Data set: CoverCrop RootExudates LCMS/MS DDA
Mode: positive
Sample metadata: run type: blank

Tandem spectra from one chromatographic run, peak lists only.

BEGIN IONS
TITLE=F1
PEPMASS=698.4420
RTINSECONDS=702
162.0730 717
220.1327 434
221.1226 999
233.8114 413
267.1657 760
289.8668 456
291.1653 391
291.2081 434
372.7437 391
376.1870 413
509.2943 630
579.1578 413
584.1965 543
621.3937 413
632.5893 391
637.3286 543
638.3614 521
639.1276 521
657.4786 543
659.4522 391
690.3691 478
END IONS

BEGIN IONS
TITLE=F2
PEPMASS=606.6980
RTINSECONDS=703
107.9676 357
150.0773 999
174.0219 357
185.1148 410
186.0542 874
216.9251 410
227.1408 321
229.0833 321
238.0665 375
249.0950 375
254.1430 446
254.2213 607
312.0739 392
365.2957 946
368.9365 339
382.1472 464
429.3144 375
438.0702 482
439.2159 392
440.2324 464
457.2093 375
480.3334 589
509.3946 357
539.8486 678
544.3254 624
570.5866 642
579.2706 375
589.0991 357
END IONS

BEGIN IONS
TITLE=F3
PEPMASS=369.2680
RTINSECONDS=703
93.0600 756
111.1174 560
147.1151 512
150.0638 439
151.1107 560
156.9978 439
165.1093 634
168.0918 463
196.1733 439
215.1781 439
217.1996 439
237.8404 658
242.1233 439
268.1917 999
290.1839 463
297.2114 536
324.3134 658
369.2640 512
END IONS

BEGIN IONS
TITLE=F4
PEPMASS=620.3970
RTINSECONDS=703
107.0891 349
245.1071 229
273.1521 217
300.8007 241
303.1977 229
313.1935 229
326.1670 217
350.9552 313
382.0018 698
392.2262 349
416.9914 229
450.1829 217
460.2899 217
463.0538 217
480.2180 445
519.3081 385
533.7221 265
537.9399 349
537.9744 217
541.3455 241
552.2007 229
574.8801 349
580.1444 217
620.3903 999
END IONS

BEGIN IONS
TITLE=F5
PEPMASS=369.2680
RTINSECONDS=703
79.0583 841
95.0879 795
130.0443 545
137.0621 999
151.0358 454
183.0816 727
184.8763 431
205.1241 409
207.0911 431
211.1444 431
222.1215 818
234.1505 409
235.1203 454
248.1499 454
255.2126 522
282.1024 545
283.2328 545
301.1779 772
305.1710 431
328.9540 409
337.2039 454
348.3698 659
END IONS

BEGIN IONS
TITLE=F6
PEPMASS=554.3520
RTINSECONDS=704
107.0910 896
108.9176 620
200.2031 861
203.0600 758
243.0929 827
259.9335 793
303.0206 999
356.2067 620
359.7892 689
366.9388 689
386.0905 827
433.1948 724
434.7422 758
474.4407 793
495.4777 620
510.3217 999
519.3337 930
541.3243 965
END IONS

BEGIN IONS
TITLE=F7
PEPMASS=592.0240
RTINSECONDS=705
140.1453 301
164.9290 333
285.1929 396
289.1358 301
292.1379 365
368.9891 396
375.1359 571
404.0062 317
414.9329 365
422.3976 317
434.7568 396
435.8432 285
472.2293 317
549.4223 999
551.3563 619
568.8480 396
574.4222 285
592.0218 513
END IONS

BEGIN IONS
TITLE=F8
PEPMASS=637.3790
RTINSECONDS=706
185.1128 250
203.0703 180
250.1619 190
261.9482 180
304.1336 240
313.2732 180
370.8041 290
390.1136 340
463.3169 739
491.3203 999
515.0887 210
591.9089 180
596.0583 340
621.8625 969
END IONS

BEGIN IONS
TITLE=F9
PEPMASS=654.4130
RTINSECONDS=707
89.0631 660
171.1057 999
255.1189 305
269.2519 423
280.1612 322
301.0676 322
322.9626 305
358.9834 525
403.1801 372
405.1837 610
453.1236 356
455.2476 559
467.3502 322
554.2693 372
561.4196 406
572.9666 508
607.0479 339
613.4210 762
621.8744 372
645.8818 390
END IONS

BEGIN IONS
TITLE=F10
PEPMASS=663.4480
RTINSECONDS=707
131.0493 537
140.0642 370
173.1130 370
250.1745 518
262.3095 462
271.1359 999
281.2478 333
309.2789 444
312.0606 407
345.9598 500
358.0942 370
366.2189 740
460.1717 425
467.3094 444
506.3729 333
602.4428 611
618.2103 389
660.4858 370
END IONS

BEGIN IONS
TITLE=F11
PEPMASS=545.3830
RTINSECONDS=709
124.0496 316
133.0876 500
208.9611 300
212.1374 549
251.0865 399
277.2183 366
345.9766 333
364.0664 350
371.1575 399
385.7333 416
456.2517 300
463.1998 999
509.3760 466
516.1951 416
528.4702 350
END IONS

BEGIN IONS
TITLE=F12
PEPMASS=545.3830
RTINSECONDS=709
116.1058 353
184.8919 490
231.1389 686
242.1531 588
246.9357 999
261.1928 411
277.1276 392
291.2048 353
325.1861 372
329.1396 353
360.2443 588
377.1479 529
387.1695 509
387.2471 372
406.3547 353
409.2959 392
465.3618 666
506.1950 451
510.4432 411
510.4574 372
END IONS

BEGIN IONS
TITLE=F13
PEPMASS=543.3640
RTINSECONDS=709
87.0954 999
148.9677 815
153.9898 552
171.1203 684
191.0340 473
194.9982 500
254.1852 473
287.1338 868
367.9427 526
369.2245 552
389.2602 473
399.7035 473
420.2887 631
444.2395 552
463.1747 526
526.3035 736
END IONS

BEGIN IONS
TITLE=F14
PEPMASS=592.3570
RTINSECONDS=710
254.0878 600
277.1866 824
281.0565 749
307.1773 999
378.1469 899
387.1962 450
387.7909 475
410.2398 774
429.9532 575
543.2598 600
551.3177 824
570.7663 824
END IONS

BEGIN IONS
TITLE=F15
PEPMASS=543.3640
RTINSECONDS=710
175.1346 571
209.9886 600
224.8989 685
235.0721 628
243.0901 514
330.3245 999
337.2361 771
346.8845 571
372.2385 628
397.2681 543
503.0567 571
END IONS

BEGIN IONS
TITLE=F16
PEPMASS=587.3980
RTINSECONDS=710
89.0644 73
130.0327 60
168.9984 55
171.1053 76
248.1757 58
255.0079 47
277.0682 47
279.2800 63
297.0811 47
307.1818 55
375.1083 50
402.9037 81
427.3473 52
428.2096 58
433.7443 47
489.3712 55
531.3005 47
541.3591 52
554.3877 302
556.4382 47
569.9184 50
587.4033 999
END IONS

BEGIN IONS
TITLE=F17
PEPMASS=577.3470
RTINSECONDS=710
95.0904 219
124.1207 305
171.0383 305
187.0749 219
245.1064 244
251.1450 244
252.2242 231
278.1636 219
291.9338 219
295.0120 999
329.1180 341
348.1729 231
402.2688 365
402.8342 341
480.3094 463
493.2923 231
503.3554 268
536.0130 231
537.2833 231
542.3369 500
547.4337 219
547.8455 219
END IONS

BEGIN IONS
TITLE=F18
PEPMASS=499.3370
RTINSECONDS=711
86.0988 383
121.1063 978
123.1138 829
157.0217 808
262.2154 404
289.1480 956
297.2087 510
340.1691 446
362.0614 765
458.3339 999
463.2422 510
490.8227 468
END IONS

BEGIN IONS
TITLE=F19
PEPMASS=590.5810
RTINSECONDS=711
89.0646 134
93.0630 134
186.9070 128
249.0315 115
260.1823 249
260.9611 230
279.2356 313
281.3034 999
282.2843 383
286.8578 121
309.3226 172
310.3076 128
386.7512 434
395.2150 121
419.2714 140
462.3619 153
479.3338 128
489.2820 115
496.2932 128
548.4522 134
563.3220 115
570.0288 185
575.2863 128
579.6710 153
END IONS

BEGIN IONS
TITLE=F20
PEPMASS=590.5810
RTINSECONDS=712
129.1026 296
161.0111 267
197.0844 408
236.1772 253
236.2067 366
281.3061 844
309.3210 619
310.3051 281
310.3222 999
319.2017 338
333.2264 324
352.8176 366
380.9310 281
402.8129 493
408.3052 394
414.2441 281
419.1177 253
457.2545 296
462.3094 436
486.3419 267
492.3750 267
545.3292 253
546.3914 507
END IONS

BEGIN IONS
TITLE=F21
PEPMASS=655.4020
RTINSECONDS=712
105.0068 175
115.0771 118
257.1495 103
266.7490 206
295.7148 103
350.1839 98
353.1778 93
400.2692 134
421.8532 93
489.2820 93
506.7526 103
511.0070 134
537.3495 98
564.2438 103
611.3334 123
614.9826 129
622.3047 93
655.3997 999
END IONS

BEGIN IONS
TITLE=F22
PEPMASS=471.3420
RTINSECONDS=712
118.1217 298
158.1212 221
179.0360 276
189.0145 232
189.0531 573
214.0081 210
218.9560 198
230.0117 221
241.0992 198
251.1984 232
330.1424 430
343.9024 210
362.8409 309
371.1573 198
430.3491 210
431.2676 198
431.3739 232
471.3352 999
END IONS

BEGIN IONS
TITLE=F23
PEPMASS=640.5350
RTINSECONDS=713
222.8792 20
234.9155 28
235.1248 23
283.2656 999
284.2657 140
311.2911 28
311.3029 38
351.0689 23
368.0341 24
530.7843 20
534.9713 21
569.1586 20
582.3646 20
595.0638 27
623.4595 20
END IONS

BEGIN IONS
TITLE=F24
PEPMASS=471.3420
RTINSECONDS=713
272.1320 456
295.0535 492
301.1870 339
301.2104 258
315.1546 234
319.2314 445
321.9099 433
326.9778 222
331.1797 316
349.9547 281
356.2792 316
379.9753 211
427.4142 304
430.2046 222
431.3647 667
454.3052 234
471.3371 999
END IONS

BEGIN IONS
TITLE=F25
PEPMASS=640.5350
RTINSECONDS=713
255.2278 23
255.2405 42
283.2658 999
284.2621 60
284.2732 62
311.3037 60
END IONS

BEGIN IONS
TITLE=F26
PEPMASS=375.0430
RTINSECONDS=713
73.0498 197
75.0500 69
175.0589 66
200.1181 75
205.0342 54
208.1848 66
223.9605 60
228.1196 72
231.1028 78
252.9720 87
256.2405 72
267.0703 72
268.0001 72
268.0121 98
268.9926 377
269.0041 999
270.0070 128
270.9943 57
272.9827 87
283.0518 57
300.2762 57
302.1931 60
303.1682 92
311.2763 72
316.8901 60
341.0514 84
357.0706 57
358.0649 57
END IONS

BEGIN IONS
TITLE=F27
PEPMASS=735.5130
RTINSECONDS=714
137.1425 523
175.1296 301
222.1456 317
273.1346 396
273.1915 840
282.0256 349
340.1929 999
377.1977 317
456.2560 333
467.0155 333
563.2510 412
624.5624 396
632.4595 396
661.4512 523
661.8049 317
717.5255 317
END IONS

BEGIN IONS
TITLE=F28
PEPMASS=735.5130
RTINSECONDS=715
107.9731 536
221.2341 999
275.2225 585
504.2846 438
512.3091 512
536.4496 487
579.3149 463
650.4442 463
654.9736 487
655.3708 585
657.2318 487
679.5103 804
706.4268 852
717.5847 487
721.7042 609
END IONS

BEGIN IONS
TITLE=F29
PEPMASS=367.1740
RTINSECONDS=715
95.0831 295
115.0858 295
135.1140 281
163.0839 310
179.1116 352
193.1256 267
213.0414 295
221.1117 267
235.0895 267
250.1124 338
258.1576 352
265.1436 549
273.1558 338
274.7537 295
276.2249 408
279.1153 253
282.0322 281
293.1188 281
299.1234 394
307.1577 295
323.2468 253
326.9539 647
327.1845 999
336.2073 253
339.1753 281
362.1997 450
END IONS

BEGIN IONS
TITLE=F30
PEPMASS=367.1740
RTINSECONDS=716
93.0298 500
95.0086 477
114.0551 431
122.0659 431
149.0641 545
158.9930 454
161.1279 431
167.0519 454
179.0764 749
181.0499 568
193.0795 454
197.0528 590
221.1178 431
221.1300 568
222.1158 409
275.1514 545
276.2754 454
285.1116 500
285.2022 454
286.9411 568
293.1430 976
307.1466 999
309.1726 431
310.2546 454
321.1895 454
326.9630 454
327.2350 545
350.2641 613
END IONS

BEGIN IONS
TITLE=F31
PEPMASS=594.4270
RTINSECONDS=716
155.9416 525
203.0347 599
235.1644 599
238.1174 999
281.2439 599
385.0881 575
439.9046 575
503.9297 624
523.3347 500
553.3438 450
576.4181 749
END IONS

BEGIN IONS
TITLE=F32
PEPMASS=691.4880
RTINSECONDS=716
117.0998 20
175.1356 23
208.0578 15
287.1935 45
298.0810 14
306.2675 17
362.8459 15
381.2192 39
448.1725 18
466.2761 15
491.3174 15
524.4625 14
550.0164 17
550.1272 14
550.5115 48
551.5057 103
577.2585 16
589.1099 23
589.2073 14
633.1376 21
674.4367 14
678.2048 34
691.4947 999
END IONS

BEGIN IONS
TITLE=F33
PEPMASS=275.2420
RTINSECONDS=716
67.0557 209
79.0507 150
79.0550 177
81.0760 217
83.0861 150
92.0604 194
93.0693 553
107.0819 600
107.0884 999
109.0962 269
121.0981 227
121.1036 332
123.1185 157
135.1227 247
136.1230 172
137.1335 150
144.0916 187
149.1253 157
149.1357 336
161.0687 150
163.1517 150
172.1473 150
178.1660 150
193.0907 172
245.1123 217
246.1171 157
257.1856 150
259.1390 232
END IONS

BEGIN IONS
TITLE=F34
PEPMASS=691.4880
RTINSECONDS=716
226.9526 36
281.2659 19
354.2625 21
430.9080 19
435.6636 19
436.2458 28
453.7993 21
467.3768 20
489.2762 55
509.2127 19
515.1119 30
549.4938 19
550.5001 20
551.4828 44
551.5156 97
604.6230 49
625.3027 29
647.3572 26
651.4797 19
679.4228 19
688.7087 29
691.4936 999
END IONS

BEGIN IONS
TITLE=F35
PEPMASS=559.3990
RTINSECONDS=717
89.0595 327
133.1014 310
203.0542 345
206.9786 345
207.1696 362
231.1711 310
239.0640 310
259.0919 740
275.0986 413
284.9889 999
293.1726 430
335.1547 689
342.7032 430
367.1843 310
373.2025 413
405.2148 981
436.0692 379
461.3293 310
467.2354 362
477.1247 844
478.1322 345
500.3549 396
500.4096 654
505.2928 310
519.3710 345
524.2899 345
548.9465 345
557.7805 310
END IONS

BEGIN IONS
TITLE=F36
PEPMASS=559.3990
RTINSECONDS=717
107.9706 999
121.0605 428
177.0186 476
203.0099 452
203.0908 785
245.1112 500
247.1902 428
253.1432 476
260.8191 428
273.1086 523
282.8419 452
293.1407 523
326.0769 500
414.4657 476
443.3400 452
468.3879 571
469.2479 999
475.3365 452
513.3602 714
518.3454 452
542.9984 500
END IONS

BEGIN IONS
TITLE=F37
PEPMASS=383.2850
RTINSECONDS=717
80.9501 465
120.0402 511
123.0439 465
152.0406 627
162.1151 465
164.0813 534
164.9319 627
166.0712 441
189.0539 418
189.1593 465
205.1338 488
209.0773 465
235.1253 465
255.1170 465
267.1394 558
279.1198 418
283.0536 558
283.7484 465
284.8359 650
287.1213 999
291.1162 418
291.2901 952
297.2309 743
299.2219 418
300.0952 976
301.0727 465
341.2927 627
END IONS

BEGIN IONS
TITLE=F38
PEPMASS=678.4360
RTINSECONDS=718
129.1083 256
145.0978 243
237.2201 230
249.0546 922
273.0995 346
339.2542 295
352.8970 525
365.3061 243
374.7407 282
381.3059 230
383.3262 666
394.9833 230
400.3258 999
437.3829 359
439.2811 230
447.2056 320
452.0456 243
501.7424 230
520.9302 307
537.4645 333
552.8993 282
588.5294 256
592.8192 256
632.3010 320
649.4300 333
655.7599 346
END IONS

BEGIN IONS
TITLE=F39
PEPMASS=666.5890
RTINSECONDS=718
89.0649 387
117.0943 131
205.1162 118
258.8255 157
283.2629 805
283.2741 414
284.2686 426
296.8177 118
297.1844 138
309.2339 125
309.2690 426
309.2894 346
310.2793 118
331.2114 118
367.1761 275
389.2578 131
443.2539 125
488.2372 138
539.2592 118
569.4182 138
627.3329 203
630.5457 249
631.4504 125
666.5953 999
END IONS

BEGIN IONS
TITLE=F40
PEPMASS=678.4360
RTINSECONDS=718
129.1018 410
147.1022 428
163.1461 321
164.9315 357
235.0978 375
237.2235 589
240.1841 375
243.0612 339
291.1548 357
298.9034 321
309.2782 375
338.1346 464
347.3177 553
358.2424 500
365.3225 357
383.3235 339
383.3397 999
410.8638 339
536.0767 428
596.0643 357
603.1944 357
612.8722 357
635.4273 392
661.5963 750
END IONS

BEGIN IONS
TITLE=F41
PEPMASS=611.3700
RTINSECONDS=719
128.9568 281
130.0443 253
133.0856 253
224.8876 844
281.1105 267
283.2573 253
284.2821 253
288.2329 253
307.1793 295
353.1830 253
355.0889 324
397.3005 267
511.9030 493
522.4339 253
566.3201 281
567.2275 394
575.1092 465
576.8604 999
583.8607 394
595.2222 310
END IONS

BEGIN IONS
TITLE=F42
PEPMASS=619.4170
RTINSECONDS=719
133.0085 308
153.1320 477
221.1300 292
287.1033 384
409.1902 323
429.2970 292
456.8284 384
489.8425 308
495.2770 277
518.3204 384
521.3696 338
561.3920 338
573.9658 338
574.3665 292
584.3723 999
END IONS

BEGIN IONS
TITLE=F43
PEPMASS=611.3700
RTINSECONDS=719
97.1016 717
149.0204 413
193.1332 500
237.0396 586
256.2290 391
264.1015 478
283.2722 456
413.1667 608
421.2495 456
429.1119 391
434.1864 673
436.9584 999
454.8118 413
459.1124 478
485.0371 391
500.2840 543
534.2617 413
534.7443 456
556.2175 413
571.3050 434
END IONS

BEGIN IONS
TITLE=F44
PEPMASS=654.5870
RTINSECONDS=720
111.1188 128
154.9778 97
269.2425 93
277.9212 150
283.2583 534
283.2690 752
284.2686 318
294.8682 80
297.2795 999
311.3013 80
317.1250 88
331.2983 84
364.7914 80
378.1562 80
443.1419 119
443.1706 93
489.3873 84
562.3706 80
566.2394 93
608.3953 106
610.0952 111
642.6146 84
END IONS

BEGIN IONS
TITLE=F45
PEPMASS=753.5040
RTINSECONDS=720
84.0801 51
311.1888 65
343.1076 49
359.2926 54
377.2334 68
397.7650 60
413.2033 81
537.3705 127
570.2303 108
579.3813 65
695.5269 51
714.4246 60
717.4880 54
753.5140 999
END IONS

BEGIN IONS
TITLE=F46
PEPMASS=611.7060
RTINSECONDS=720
246.1493 766
247.1183 350
283.0405 350
285.2763 999
296.9009 366
326.1755 316
357.0798 300
359.3197 633
372.2367 316
402.8557 533
464.1960 300
488.8521 350
491.0732 516
501.2293 449
528.3248 716
568.3922 483
END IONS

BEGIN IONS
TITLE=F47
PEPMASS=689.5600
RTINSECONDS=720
109.0635 466
270.8792 555
271.1393 422
321.8720 710
385.1684 422
386.1459 466
404.2073 400
487.7240 999
527.4530 400
531.2786 400
549.5151 533
590.3085 466
605.2984 533
608.9608 422
650.9406 622
661.4149 400
662.4216 688
662.4551 799
681.0182 422
END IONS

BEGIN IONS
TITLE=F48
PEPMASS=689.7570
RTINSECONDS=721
191.1436 145
216.9965 67
239.1513 81
244.1534 74
301.0781 67
361.2544 81
389.1891 116
425.0893 71
479.3088 109
547.2546 63
549.4882 714
618.4073 95
618.6013 81
652.8487 63
661.3959 67
689.7665 999
END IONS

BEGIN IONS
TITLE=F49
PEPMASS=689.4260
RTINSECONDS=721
93.0715 51
195.1473 61
203.1353 48
277.0999 46
318.2135 86
349.2070 58
376.7279 46
394.2474 76
403.1270 124
418.2648 51
436.0481 46
533.3384 58
549.4942 299
550.5019 56
606.3809 71
607.4093 167
650.3799 46
662.4274 48
684.7366 112
689.4312 999
END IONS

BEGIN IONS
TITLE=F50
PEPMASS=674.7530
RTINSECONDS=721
91.0574 54
201.1253 57
212.1494 54
229.1483 81
346.0968 86
366.7857 63
377.0793 101
413.8837 81
415.0284 54
416.2371 60
417.7226 69
420.1934 54
422.0129 54
423.7062 78
447.2842 66
447.3056 83
459.0912 304
571.2311 69
596.4977 95
613.2463 54
635.4203 63
658.5981 60
674.7585 999
END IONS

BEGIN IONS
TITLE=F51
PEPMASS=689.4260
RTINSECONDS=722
175.0383 69
257.0359 63
313.9879 63
340.3088 98
340.9121 58
399.3080 48
405.0381 53
425.1539 100
460.3153 74
482.2961 53
504.3152 48
539.2601 53
549.2645 63
549.4857 221
647.6835 63
649.3705 58
661.4165 55
679.7582 58
689.4310 999
END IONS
